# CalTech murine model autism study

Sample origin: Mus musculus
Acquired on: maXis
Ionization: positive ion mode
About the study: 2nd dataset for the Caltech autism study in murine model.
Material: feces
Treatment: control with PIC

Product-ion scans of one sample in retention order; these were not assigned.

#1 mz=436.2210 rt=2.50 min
436.225 100 | 120.080 27 | 348.126 23 | 419.198 22 | 86.097 21 | 263.067 13 | 291.068 12 | 185.165 11 | 349.127 10 | 320.127 9 | 253.091 8 | 146.036 8 | 321.137 7 | 434.208 7 | 217.080 7 | 203.087 7 | 145.028 6 | 213.125 6 | 238.105 6 | 427.710 6 | 159.065 6 | 362.136 6

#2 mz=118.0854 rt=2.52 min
118.085 100 | 98.700 11

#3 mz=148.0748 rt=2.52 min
148.075 100 | 126.974 9 | 102.089 6 | 91.053 6 | 119.067 5 | 129.098 4 | 130.063 4 | 112.072 3 | 105.033 3

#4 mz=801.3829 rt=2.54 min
801.372 100 | 251.103 57 | 223.105 42 | 226.114 18 | 798.445 18 | 247.113 18 | 253.118 16 | 798.282 15 | 679.288 15 | 136.069 14 | 315.150 14 | 212.094 14 | 548.215 13 | 726.283 13 | 797.860 13 | 799.411 13 | 259.146 12 | 420.193 12 | 242.153 12 | 799.361 12 | 131.049 12 | 304.133 12

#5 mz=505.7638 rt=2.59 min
229.153 100 | 136.074 14 | 120.079 11 | 230.154 11 | 249.162 10 | 243.133 8 | 503.285 8 | 86.097 7 | 505.763 7 | 181.096 6 | 129.101 6 | 233.132 5 | 374.217 5 | 503.119 4 | 276.145 4 | 277.151 4 | 373.209 4 | 487.269 4 | 503.781 4 | 414.224 4 | 130.085 4 | 243.100 4

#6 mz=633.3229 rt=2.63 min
633.324 100 | 173.091 92 | 215.137 65 | 243.135 49 | 314.168 45 | 630.262 35 | 120.077 31 | 591.279 28 | 197.127 25 | 225.121 24 | 462.250 23 | 246.123 22 | 461.244 22 | 631.807 18 | 148.059 18 | 320.163 18 | 475.188 16 | 186.136 15 | 137.085 15 | 630.338 15 | 630.368 14 | 631.748 14

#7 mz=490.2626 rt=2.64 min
490.267 100 | 120.079 33 | 199.104 32 | 86.097 31 | 116.072 29 | 144.101 25 | 185.134 24 | 217.130 22 | 227.114 22 | 104.054 20 | 487.279 20 | 487.785 19 | 263.138 19 | 487.764 19 | 168.067 19 | 147.080 18 | 177.085 18 | 201.122 18 | 488.242 17 | 250.110 16 | 488.202 16 | 240.134 15

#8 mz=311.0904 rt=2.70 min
283.100 100 | 311.091 93 | 195.085 25 | 223.074 24 | 269.078 22 | 284.100 19 | 175.076 19 | 265.090 16 | 107.048 15 | 263.072 14 | 251.071 13 | 120.082 12 | 221.059 11 | 273.103 11 | 309.200 11 | 160.098 10 | 241.086 10 | 268.160 10 | 136.072 10 | 207.115 10 | 293.782 9 | 238.078 9

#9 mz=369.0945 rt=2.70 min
369.091 100 | 86.094 14 | 367.199 11 | 166.082 10 | 367.168 9 | 276.112 8 | 173.134 8 | 203.112 8 | 309.158 7 | 288.124 7 | 116.072 7 | 287.195 7 | 325.066 7 | 331.824 6 | 184.110 6 | 228.155 6 | 101.109 6 | 174.135 6 | 300.176 5 | 354.185 5 | 366.725 5 | 204.104 5

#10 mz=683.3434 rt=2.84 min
683.348 100 | 120.078 28 | 215.140 20 | 327.132 20 | 681.364 18 | 680.275 17 | 681.274 16 | 261.154 15 | 287.134 15 | 680.331 14 | 233.163 14 | 288.099 14 | 496.249 14 | 201.124 14 | 136.072 14 | 567.257 14 | 213.122 13 | 617.276 12 | 681.208 12 | 157.057 11 | 301.121 11 | 181.051 11

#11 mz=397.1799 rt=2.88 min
234.148 100 | 176.109 13 | 192.135 12 | 377.286 10 | 86.096 9 | 216.139 7 | 283.065 7 | 204.103 6 | 116.068 6 | 206.154 5 | 163.102 5 | 235.146 5 | 394.691 5 | 188.108 5 | 236.155 4 | 189.103 4 | 234.093 4 | 377.191 4 | 395.238 3 | 249.203 3 | 326.122 3 | 193.138 3

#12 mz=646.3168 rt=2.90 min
646.318 100 | 343.164 41 | 159.092 40 | 200.139 39 | 228.133 33 | 183.111 31 | 529.240 29 | 287.133 25 | 120.079 24 | 303.119 20 | 302.109 18 | 643.275 17 | 326.129 17 | 229.153 16 | 419.196 16 | 274.119 15 | 86.092 15 | 644.414 15 | 643.249 14 | 172.108 14 | 173.091 13 | 286.141 13

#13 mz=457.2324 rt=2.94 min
457.233 100 | 206.116 45 | 86.097 37 | 126.090 35 | 309.182 31 | 229.152 29 | 166.048 26 | 144.104 25 | 227.172 24 | 455.324 23 | 291.178 22 | 455.216 21 | 357.228 19 | 136.075 18 | 374.198 18 | 436.198 18 | 171.121 17 | 452.867 17 | 143.122 17 | 147.105 17 | 178.065 17 | 150.058 16

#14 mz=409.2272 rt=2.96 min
229.154 100 | 409.228 49 | 212.102 30 | 136.077 28 | 195.072 24 | 120.081 23 | 407.191 23 | 295.137 18 | 86.095 14 | 199.112 13 | 344.177 13 | 378.195 13 | 278.115 12 | 184.116 12 | 343.657 12 | 352.196 11 | 244.181 10 | 335.166 10 | 391.211 9 | 235.074 9 | 365.106 9 | 337.188 9

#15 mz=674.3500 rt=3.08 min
674.356 100 | 143.118 56 | 171.113 51 | 159.092 45 | 599.316 41 | 300.156 40 | 486.230 28 | 86.098 23 | 672.318 23 | 672.378 23 | 288.136 19 | 671.266 17 | 459.257 16 | 413.231 15 | 172.119 15 | 272.170 15 | 651.300 14 | 316.127 14 | 356.134 13 | 624.943 13 | 127.040 12 | 249.105 12

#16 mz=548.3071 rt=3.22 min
223.105 100 | 548.312 69 | 159.093 47 | 251.106 46 | 136.076 32 | 546.353 29 | 364.187 27 | 86.095 27 | 546.291 22 | 546.232 22 | 387.149 21 | 120.080 19 | 357.253 19 | 211.146 18 | 486.293 18 | 183.145 18 | 463.252 16 | 229.139 15 | 123.057 15 | 215.151 14 | 217.078 14 | 160.072 13

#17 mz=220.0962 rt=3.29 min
146.058 100 | 220.099 41 | 174.056 40 | 147.064 21 | 132.053 7 | 175.050 6 | 200.107 6 | 159.118 5 | 179.099 5 | 188.972 5 | 192.976 5 | 204.165 5 | 164.108 4 | 143.111 4 | 149.137 3 | 198.019 3

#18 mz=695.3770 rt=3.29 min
695.376 100 | 217.134 78 | 245.128 76 | 461.274 45 | 344.197 39 | 693.374 31 | 246.130 29 | 136.076 27 | 462.279 23 | 159.092 23 | 692.381 22 | 247.140 19 | 345.203 19 | 207.109 18 | 218.155 16 | 219.144 16 | 199.184 15 | 578.308 15 | 235.110 15 | 332.160 15 | 693.324 14 | 245.088 12

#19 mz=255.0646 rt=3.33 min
255.064 100 | 199.070 15 | 237.151 11 | 193.000 10 | 233.151 10 | 185.068 9 | 157.080 9 | 227.071 9 | 110.062 8 | 241.066 8 | 187.165 8 | 204.990 8 | 213.164 8 | 116.000 7 | 119.085 7 | 181.051 7 | 196.009 7 | 202.006 7 | 202.034 7 | 244.208 7 | 151.039 7 | 174.981 7

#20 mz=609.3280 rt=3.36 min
609.326 100 | 466.228 76 | 591.324 65 | 467.238 63 | 468.246 49 | 607.314 24 | 592.321 19 | 343.165 18 | 299.138 18 | 359.156 18 | 344.168 17 | 606.337 17 | 120.083 16 | 229.152 14 | 469.252 11 | 483.234 10 | 482.228 10 | 358.149 9 | 285.160 9 | 331.161 9 | 589.311 9 | 406.207 8

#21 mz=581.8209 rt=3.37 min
581.823 100 | 136.075 54 | 185.163 29 | 580.304 25 | 215.137 24 | 129.099 24 | 579.250 22 | 247.107 21 | 86.095 20 | 176.070 20 | 211.115 20 | 213.160 20 | 579.218 20 | 227.099 19 | 201.120 17 | 225.135 17 | 297.075 16 | 187.150 16 | 159.097 15 | 465.309 15 | 461.266 15 | 580.258 15

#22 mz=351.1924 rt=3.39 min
182.081 100 | 164.070 84 | 136.074 19 | 183.084 11 | 165.071 6 | 130.062 5 | 124.076 5 | 315.193 5 | 349.213 5 | 332.138 4 | 145.103 4 | 299.196 4 | 175.091 4 | 333.207 4 | 187.079 4 | 296.230 3 | 333.181 3 | 209.048 3 | 277.216 3 | 303.181 3 | 228.122 3 | 120.080 3

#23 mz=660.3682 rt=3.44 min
660.370 100 | 86.096 19 | 159.090 17 | 343.203 13 | 652.272 12 | 246.124 12 | 658.362 12 | 318.189 11 | 120.077 10 | 274.116 10 | 485.257 10 | 512.271 9 | 501.284 9 | 341.118 8 | 460.191 8 | 272.158 8 | 177.057 8 | 293.145 8 | 657.373 8 | 201.125 8 | 147.077 8 | 658.303 8

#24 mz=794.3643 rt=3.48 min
794.375 100 | 792.413 47 | 173.091 37 | 792.371 36 | 790.429 28 | 295.062 26 | 202.085 24 | 423.193 22 | 790.318 22 | 791.404 22 | 195.087 21 | 167.090 20 | 167.070 20 | 171.111 19 | 407.220 19 | 708.331 19 | 417.187 18 | 490.227 18 | 145.095 18 | 367.105 18 | 160.134 17 | 526.251 17

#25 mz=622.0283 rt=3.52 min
622.027 100 | 620.287 10 | 393.969 9 | 86.094 9 | 243.939 9 | 619.280 8 | 611.672 7 | 413.967 7 | 436.214 7 | 459.174 7 | 540.005 6 | 120.081 6 | 495.212 6 | 619.342 6 | 159.093 6 | 326.120 6 | 604.278 6 | 618.826 6 | 208.933 6 | 603.302 6 | 229.159 5 | 465.245 5

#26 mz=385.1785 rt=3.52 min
385.175 100 | 383.220 16 | 266.069 12 | 383.278 12 | 369.206 11 | 361.212 11 | 220.101 9 | 257.115 9 | 130.082 9 | 165.018 9 | 327.107 9 | 288.140 9 | 337.205 9 | 130.059 8 | 183.117 8 | 114.105 8 | 229.062 8 | 255.119 8 | 215.108 8 | 279.690 8 | 352.230 8 | 128.052 7

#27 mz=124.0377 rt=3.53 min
124.037 100 | 80.049 25

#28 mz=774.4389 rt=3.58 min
475.253 100 | 376.186 99 | 201.123 81 | 588.338 80 | 774.440 60 | 120.081 58 | 229.116 52 | 589.343 42 | 187.106 26 | 772.433 18 | 147.109 18 | 215.135 18 | 247.142 17 | 230.115 16 | 300.193 15 | 185.090 15 | 226.072 14 | 284.088 14 | 376.125 13 | 523.210 13 | 771.448 13 | 186.092 12

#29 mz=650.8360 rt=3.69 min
436.169 100 | 598.310 99 | 642.341 66 | 650.838 64 | 549.249 63 | 639.339 53 | 86.096 44 | 282.184 44 | 411.221 44 | 641.829 41 | 526.254 40 | 615.319 39 | 648.350 37 | 285.123 33 | 550.255 32 | 552.211 32 | 642.827 30 | 649.265 30 | 274.100 29 | 403.183 29 | 648.665 29 | 245.079 28

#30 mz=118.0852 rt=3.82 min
118.086 100 | 100.100 7
